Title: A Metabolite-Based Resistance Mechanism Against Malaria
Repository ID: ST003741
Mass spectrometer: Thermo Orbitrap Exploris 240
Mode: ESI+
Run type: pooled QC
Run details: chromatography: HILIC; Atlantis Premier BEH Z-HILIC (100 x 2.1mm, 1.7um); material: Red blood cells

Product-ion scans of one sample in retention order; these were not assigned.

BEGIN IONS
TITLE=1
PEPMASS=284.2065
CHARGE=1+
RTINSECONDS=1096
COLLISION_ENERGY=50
89.006 100
110.256 89
158.617 88
79.202 85
85.136 82
END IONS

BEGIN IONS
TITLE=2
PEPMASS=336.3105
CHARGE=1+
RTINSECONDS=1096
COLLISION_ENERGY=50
139.812 100
144.385 87
120.344 82
128.701 81
153.994 80
152.684 80
END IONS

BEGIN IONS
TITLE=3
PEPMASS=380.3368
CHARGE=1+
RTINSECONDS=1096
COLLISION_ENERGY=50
168.557 100
285.608 99
99.205 97
257.457 88
END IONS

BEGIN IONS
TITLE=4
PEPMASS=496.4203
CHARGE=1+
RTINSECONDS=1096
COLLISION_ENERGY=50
71.883 100
63.127 99
178.000 92
220.360 90
END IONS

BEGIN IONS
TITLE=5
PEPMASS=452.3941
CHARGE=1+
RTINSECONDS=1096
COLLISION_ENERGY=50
58.033 100
203.054 94
113.091 90
286.168 87
228.287 82
END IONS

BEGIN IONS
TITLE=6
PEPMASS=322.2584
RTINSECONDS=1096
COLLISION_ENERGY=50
136.631 100
69.734 95
81.120 93
230.044 92
234.006 89
120.358 81
109.495 79
END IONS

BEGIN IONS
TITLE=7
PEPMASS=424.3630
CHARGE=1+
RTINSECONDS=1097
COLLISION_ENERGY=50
210.054 100
118.820 97
270.807 96
203.797 92
END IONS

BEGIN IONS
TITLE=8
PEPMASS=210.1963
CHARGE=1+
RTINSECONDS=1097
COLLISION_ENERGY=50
94.381 100
53.090 90
48.083 90
54.690 87
139.123 86
110.630 83
48.641 82
END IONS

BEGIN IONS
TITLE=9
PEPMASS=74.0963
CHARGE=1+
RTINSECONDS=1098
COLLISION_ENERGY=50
74.096 100
46.065 11
END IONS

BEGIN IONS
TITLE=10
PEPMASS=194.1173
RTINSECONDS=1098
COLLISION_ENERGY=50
135.044 100
194.117 47
144.991 16
50.027 16
END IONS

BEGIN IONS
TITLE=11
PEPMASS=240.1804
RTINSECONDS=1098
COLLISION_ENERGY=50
107.858 100
209.012 100
153.837 100
140.065 96
END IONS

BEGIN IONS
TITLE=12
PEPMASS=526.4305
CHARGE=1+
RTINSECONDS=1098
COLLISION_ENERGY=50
89.060 100
79.477 72
85.919 67
183.632 64
END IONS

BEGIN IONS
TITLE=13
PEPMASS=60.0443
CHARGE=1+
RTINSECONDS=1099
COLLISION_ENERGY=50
60.044 100
43.018 36
42.034 1
END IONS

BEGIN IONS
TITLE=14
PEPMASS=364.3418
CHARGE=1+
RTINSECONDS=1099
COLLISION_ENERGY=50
225.450 100
110.255 83
67.222 81
END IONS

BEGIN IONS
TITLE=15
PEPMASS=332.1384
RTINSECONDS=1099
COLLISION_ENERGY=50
91.054 100
58.065 41
240.268 25
END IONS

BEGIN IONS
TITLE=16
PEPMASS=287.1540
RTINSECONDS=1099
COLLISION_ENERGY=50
180.081 100
177.068 99
97.005 53
77.030 34
148.050 33
END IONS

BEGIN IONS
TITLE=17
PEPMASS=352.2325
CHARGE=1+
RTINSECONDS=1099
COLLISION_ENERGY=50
89.468 100
53.607 95
75.884 87
94.590 85
67.322 83
291.009 82
END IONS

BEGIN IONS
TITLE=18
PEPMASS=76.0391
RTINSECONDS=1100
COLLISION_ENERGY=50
76.039 100
END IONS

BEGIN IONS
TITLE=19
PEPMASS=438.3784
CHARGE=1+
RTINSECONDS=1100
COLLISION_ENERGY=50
88.023 100
181.141 78
58.680 78
113.721 74
89.060 72
227.432 72
302.607 72
187.620 70
94.759 69
END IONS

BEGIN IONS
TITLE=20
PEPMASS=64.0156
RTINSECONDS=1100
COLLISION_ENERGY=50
62.129 100
END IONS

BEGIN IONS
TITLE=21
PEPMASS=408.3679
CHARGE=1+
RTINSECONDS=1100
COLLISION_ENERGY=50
94.736 100
52.787 73
99.232 72
135.380 72
127.183 69
END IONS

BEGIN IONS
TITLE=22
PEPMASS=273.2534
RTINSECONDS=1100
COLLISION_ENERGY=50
180.081 100
167.073 54
59.012 33
85.911 31
251.795 30
END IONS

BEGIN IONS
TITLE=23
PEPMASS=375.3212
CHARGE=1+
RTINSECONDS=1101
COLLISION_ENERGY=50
90.696 100
155.304 91
86.320 91
55.020 89
70.403 88
195.004 87
166.502 84
60.924 83
85.674 81
111.606 80
98.433 79
51.889 77
52.095 75
END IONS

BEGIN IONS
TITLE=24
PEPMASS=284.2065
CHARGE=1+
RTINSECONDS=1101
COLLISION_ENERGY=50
66.666 100
204.107 89
87.500 88
182.487 82
54.852 78
206.857 77
111.594 73
118.168 73
END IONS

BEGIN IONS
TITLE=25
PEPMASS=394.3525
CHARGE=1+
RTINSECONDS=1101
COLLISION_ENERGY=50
366.744 100
394.348 98
134.495 96
55.728 85
98.227 83
199.350 82
263.112 79
63.217 74
END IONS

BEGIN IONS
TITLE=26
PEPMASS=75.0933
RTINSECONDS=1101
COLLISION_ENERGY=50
46.065 100
47.068 84
66.283 42
END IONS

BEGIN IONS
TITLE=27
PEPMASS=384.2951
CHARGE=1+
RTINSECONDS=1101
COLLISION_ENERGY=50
111.591 100
241.499 77
72.872 74
65.237 74
258.123 73
52.681 71
56.701 69
END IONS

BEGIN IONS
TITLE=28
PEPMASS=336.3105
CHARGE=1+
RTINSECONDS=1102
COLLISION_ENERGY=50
57.885 100
109.467 99
89.551 89
101.949 84
83.667 83
256.329 79
117.750 79
93.338 77
127.590 76
END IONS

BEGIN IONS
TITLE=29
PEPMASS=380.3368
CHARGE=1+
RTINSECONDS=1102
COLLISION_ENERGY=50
95.012 100
159.078 96
95.059 94
294.846 94
END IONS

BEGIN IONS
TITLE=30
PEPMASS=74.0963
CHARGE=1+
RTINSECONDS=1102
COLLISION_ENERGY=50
74.096 100
46.065 11
END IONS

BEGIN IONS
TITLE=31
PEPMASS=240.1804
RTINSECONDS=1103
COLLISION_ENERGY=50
66.519 100
95.107 97
56.022 92
74.168 90
62.606 87
57.713 86
199.624 82
50.562 79
74.555 76
END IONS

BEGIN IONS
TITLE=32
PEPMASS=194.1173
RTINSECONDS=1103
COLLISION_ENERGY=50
135.044 100
194.118 73
58.065 47
57.960 20
END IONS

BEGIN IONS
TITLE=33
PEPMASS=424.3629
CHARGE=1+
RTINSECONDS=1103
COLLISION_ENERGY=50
294.513 100
71.330 99
171.775 99
202.685 92
249.784 92
END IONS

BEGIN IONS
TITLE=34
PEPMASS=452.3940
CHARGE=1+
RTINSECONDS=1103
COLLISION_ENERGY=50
279.294 100
65.007 97
70.878 78
271.734 77
85.987 75
END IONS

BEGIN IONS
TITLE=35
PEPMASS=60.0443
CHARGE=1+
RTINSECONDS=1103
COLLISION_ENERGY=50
60.044 100
43.018 35
42.034 2
END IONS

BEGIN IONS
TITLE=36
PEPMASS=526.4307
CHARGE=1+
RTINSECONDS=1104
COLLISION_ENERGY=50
355.816 100
206.310 90
81.327 80
234.990 77
END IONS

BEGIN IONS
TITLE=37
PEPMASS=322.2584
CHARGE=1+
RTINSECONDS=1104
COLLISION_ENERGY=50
134.321 100
308.722 87
217.092 85
176.139 79
122.271 72
END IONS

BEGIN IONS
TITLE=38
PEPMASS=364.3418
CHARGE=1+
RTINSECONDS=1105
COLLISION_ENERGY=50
169.458 100
65.547 98
244.673 94
END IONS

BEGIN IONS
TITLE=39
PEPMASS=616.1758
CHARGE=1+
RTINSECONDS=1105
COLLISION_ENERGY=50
498.152 100
616.177 99
497.143 77
557.162 61
127.072 26
END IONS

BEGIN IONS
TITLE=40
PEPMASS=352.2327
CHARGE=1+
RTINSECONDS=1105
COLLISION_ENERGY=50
234.513 100
124.380 99
136.943 92
85.671 91
215.939 90
236.467 89
139.009 86
END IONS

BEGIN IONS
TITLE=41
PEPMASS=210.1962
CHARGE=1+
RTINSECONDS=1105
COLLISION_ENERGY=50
194.253 100
83.074 100
END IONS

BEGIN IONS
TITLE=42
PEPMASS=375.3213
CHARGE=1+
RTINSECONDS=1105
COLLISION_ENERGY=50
110.577 100
191.079 98
344.496 98
290.402 97
75.580 90
96.105 87
END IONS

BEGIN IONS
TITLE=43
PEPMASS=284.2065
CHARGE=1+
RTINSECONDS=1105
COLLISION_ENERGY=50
89.060 100
68.573 95
235.194 93
105.191 87
135.692 80
167.745 73
END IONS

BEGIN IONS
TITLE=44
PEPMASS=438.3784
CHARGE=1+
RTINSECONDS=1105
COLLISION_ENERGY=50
89.060 100
424.755 71
342.198 60
91.016 57
END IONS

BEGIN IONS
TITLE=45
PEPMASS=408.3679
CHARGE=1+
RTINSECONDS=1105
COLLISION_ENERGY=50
214.864 100
402.280 97
133.243 87
77.179 84
END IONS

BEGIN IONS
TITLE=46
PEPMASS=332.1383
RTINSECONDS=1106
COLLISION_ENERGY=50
91.054 100
58.065 38
240.268 21
END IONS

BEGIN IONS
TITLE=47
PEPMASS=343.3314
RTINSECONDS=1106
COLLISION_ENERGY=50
155.855 100
59.752 99
58.924 94
END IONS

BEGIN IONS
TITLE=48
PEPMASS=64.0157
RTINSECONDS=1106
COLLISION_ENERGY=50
60.685 100
41.772 86
45.183 81
43.368 79
57.426 78
60.231 75
52.734 72
46.503 72
48.998 69
45.120 69
41.774 69
43.172 69
41.590 68
47.120 68
END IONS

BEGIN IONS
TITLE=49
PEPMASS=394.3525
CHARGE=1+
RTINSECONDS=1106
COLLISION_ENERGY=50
145.943 100
174.163 93
END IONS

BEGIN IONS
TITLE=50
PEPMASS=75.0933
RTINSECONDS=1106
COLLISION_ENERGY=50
46.065 100
47.068 87
53.979 39
65.458 32
END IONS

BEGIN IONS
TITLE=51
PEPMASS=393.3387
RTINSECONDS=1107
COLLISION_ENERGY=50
322.254 100
251.169 38
62.999 36
174.917 35
187.183 34
350.072 32
170.925 31
387.472 31
74.015 28
END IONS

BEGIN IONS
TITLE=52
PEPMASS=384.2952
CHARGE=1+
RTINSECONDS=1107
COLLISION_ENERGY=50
59.049 100
78.437 92
170.985 91
119.179 89
END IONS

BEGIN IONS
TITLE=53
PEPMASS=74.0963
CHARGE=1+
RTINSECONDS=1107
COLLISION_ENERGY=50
74.096 100
46.065 10
END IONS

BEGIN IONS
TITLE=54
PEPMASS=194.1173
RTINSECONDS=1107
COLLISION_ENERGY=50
135.044 100
194.118 56
58.065 27
152.936 18
END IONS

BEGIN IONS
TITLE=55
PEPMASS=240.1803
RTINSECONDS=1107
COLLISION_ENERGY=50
54.180 100
91.384 95
59.754 95
149.851 91
80.682 89
120.628 85
136.013 82
52.291 79
END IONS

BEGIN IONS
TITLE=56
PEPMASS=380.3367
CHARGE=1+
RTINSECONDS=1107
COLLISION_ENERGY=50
244.412 100
100.060 99
81.080 93
123.356 88
96.092 87
58.281 86
END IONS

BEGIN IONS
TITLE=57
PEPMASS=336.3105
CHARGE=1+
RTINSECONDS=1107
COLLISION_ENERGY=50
168.043 100
113.595 96
91.438 95
167.715 89
54.868 85
236.258 78
115.411 75
END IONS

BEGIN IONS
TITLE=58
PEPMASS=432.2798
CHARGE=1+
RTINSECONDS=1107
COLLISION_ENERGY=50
98.045 100
110.746 88
304.449 84
146.198 84
END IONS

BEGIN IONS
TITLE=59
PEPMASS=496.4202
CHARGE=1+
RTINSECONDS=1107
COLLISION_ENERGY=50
286.080 100
245.269 95
67.116 95
89.060 84
99.664 81
56.786 81
54.155 73
END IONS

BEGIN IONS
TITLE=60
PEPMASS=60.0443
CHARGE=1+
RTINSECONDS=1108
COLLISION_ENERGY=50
60.044 100
43.018 36
42.034 1
END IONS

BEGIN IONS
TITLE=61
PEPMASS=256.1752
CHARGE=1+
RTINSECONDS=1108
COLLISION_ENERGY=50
129.868 100
END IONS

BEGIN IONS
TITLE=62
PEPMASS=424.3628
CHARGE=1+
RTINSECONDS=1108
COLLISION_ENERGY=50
89.060 100
75.429 79
314.278 75
379.559 74
135.329 66
END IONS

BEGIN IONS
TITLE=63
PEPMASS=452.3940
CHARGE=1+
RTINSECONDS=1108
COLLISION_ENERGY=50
94.716 100
280.143 66
266.634 60
415.355 60
61.926 54
111.822 54
END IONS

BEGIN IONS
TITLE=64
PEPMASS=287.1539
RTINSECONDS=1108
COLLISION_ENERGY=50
180.081 100
177.068 81
97.005 42
181.088 42
81.070 32
99.081 29
68.061 27
221.064 25
END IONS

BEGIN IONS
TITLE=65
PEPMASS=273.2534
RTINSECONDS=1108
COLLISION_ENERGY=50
180.081 100
167.073 76
110.865 43
265.817 38
END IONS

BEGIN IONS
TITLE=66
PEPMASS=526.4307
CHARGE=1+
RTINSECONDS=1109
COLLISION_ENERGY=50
89.060 100
324.525 65
80.736 64
56.698 64
193.505 62
END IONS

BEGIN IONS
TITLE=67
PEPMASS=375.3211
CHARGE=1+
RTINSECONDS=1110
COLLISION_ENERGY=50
84.442 100
95.196 99
62.940 94
105.200 91
72.494 85
271.186 85
56.575 82
60.500 80
END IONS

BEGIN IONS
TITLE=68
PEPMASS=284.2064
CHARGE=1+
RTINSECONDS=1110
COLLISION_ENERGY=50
137.077 100
175.786 94
217.881 91
96.070 89
122.952 88
154.137 88
100.095 83
END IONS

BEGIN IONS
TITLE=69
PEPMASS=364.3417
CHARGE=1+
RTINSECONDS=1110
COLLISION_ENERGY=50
76.102 100
173.874 94
54.803 92
280.883 91
193.566 90
104.467 84
110.782 83
107.470 78
END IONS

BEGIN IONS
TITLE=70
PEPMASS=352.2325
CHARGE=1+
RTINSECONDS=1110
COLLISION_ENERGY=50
350.301 100
66.405 98
71.834 93
279.252 92
140.863 92
143.352 90
68.187 88
END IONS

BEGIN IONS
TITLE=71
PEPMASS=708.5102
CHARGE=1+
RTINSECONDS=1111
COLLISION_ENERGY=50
495.266 100
551.327 90
327.078 87
383.139 67
439.204 61
607.394 44
251.048 17
317.105 9
655.710 9
141.877 8
END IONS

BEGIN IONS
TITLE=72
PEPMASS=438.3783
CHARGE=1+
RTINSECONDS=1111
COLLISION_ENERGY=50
366.398 100
89.060 94
134.396 78
161.759 77
88.263 75
203.696 73
61.992 65
END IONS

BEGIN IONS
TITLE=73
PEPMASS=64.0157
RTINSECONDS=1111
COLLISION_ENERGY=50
42.927 100
40.100 93
END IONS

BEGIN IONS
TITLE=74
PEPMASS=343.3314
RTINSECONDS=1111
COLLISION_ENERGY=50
70.974 100
126.724 89
145.285 86
106.591 86
127.547 78
86.098 77
100.589 75
END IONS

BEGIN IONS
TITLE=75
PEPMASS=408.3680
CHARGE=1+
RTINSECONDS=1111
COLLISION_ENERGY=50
76.149 100
216.448 98
276.560 94
52.409 92
51.185 91
151.098 90
141.748 88
69.878 88
190.440 86
75.955 84
59.167 81
END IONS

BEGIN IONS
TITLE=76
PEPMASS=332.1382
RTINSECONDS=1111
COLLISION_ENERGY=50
91.054 100
58.065 37
240.268 24
END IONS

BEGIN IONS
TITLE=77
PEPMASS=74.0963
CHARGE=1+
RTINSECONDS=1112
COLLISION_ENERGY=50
74.096 100
46.065 11
END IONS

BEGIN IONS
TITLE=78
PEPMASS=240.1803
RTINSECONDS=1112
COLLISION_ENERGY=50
215.266 100
168.583 99
95.581 94
END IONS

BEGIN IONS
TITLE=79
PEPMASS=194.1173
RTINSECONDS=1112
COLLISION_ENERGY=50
135.044 100
194.118 66
58.065 32
107.050 28
45.915 21
END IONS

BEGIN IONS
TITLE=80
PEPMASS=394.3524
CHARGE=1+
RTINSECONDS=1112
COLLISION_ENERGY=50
80.342 100
143.099 96
68.258 91
352.338 90
59.800 88
269.841 88
118.429 84
END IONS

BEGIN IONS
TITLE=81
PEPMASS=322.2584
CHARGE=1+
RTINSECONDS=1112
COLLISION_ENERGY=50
132.969 100
246.299 88
287.919 85
126.079 85
210.254 84
END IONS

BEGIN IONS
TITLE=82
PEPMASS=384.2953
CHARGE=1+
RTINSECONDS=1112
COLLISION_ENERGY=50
59.049 100
251.245 96
368.804 95
100.960 91
END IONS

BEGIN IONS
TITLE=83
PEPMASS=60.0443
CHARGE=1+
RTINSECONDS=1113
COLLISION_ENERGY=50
60.044 100
43.018 34
42.034 1
END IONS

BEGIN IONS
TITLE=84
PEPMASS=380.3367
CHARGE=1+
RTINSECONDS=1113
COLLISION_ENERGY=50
122.157 100
90.182 93
98.300 93
71.338 90
310.038 89
82.732 79
END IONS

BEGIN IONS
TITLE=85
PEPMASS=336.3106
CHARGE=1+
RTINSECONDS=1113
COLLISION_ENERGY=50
239.340 100
260.251 95
93.234 89
91.603 86
318.008 81
55.009 79
END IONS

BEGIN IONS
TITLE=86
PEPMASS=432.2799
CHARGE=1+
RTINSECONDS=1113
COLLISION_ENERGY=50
289.955 100
383.216 87
89.482 83
56.527 74
121.193 70
224.776 69
END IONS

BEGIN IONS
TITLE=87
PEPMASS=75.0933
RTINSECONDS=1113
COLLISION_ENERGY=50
46.065 100
47.068 99
45.982 47
57.000 45
49.364 42
73.546 41
END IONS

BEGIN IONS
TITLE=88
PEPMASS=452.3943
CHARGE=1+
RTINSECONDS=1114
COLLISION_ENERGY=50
89.060 100
176.889 79
225.902 66
103.060 63
END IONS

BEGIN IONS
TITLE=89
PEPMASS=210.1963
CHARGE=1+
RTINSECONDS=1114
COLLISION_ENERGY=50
172.915 100
83.613 96
80.786 90
66.953 82
71.998 78
END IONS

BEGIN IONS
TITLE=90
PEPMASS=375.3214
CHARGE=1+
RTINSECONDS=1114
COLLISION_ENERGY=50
113.943 100
140.096 92
284.836 89
284.796 89
125.870 80
125.884 79
END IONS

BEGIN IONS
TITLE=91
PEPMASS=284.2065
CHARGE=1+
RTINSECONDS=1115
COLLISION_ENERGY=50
101.012 100
245.696 100
162.060 95
54.032 93
104.654 92
END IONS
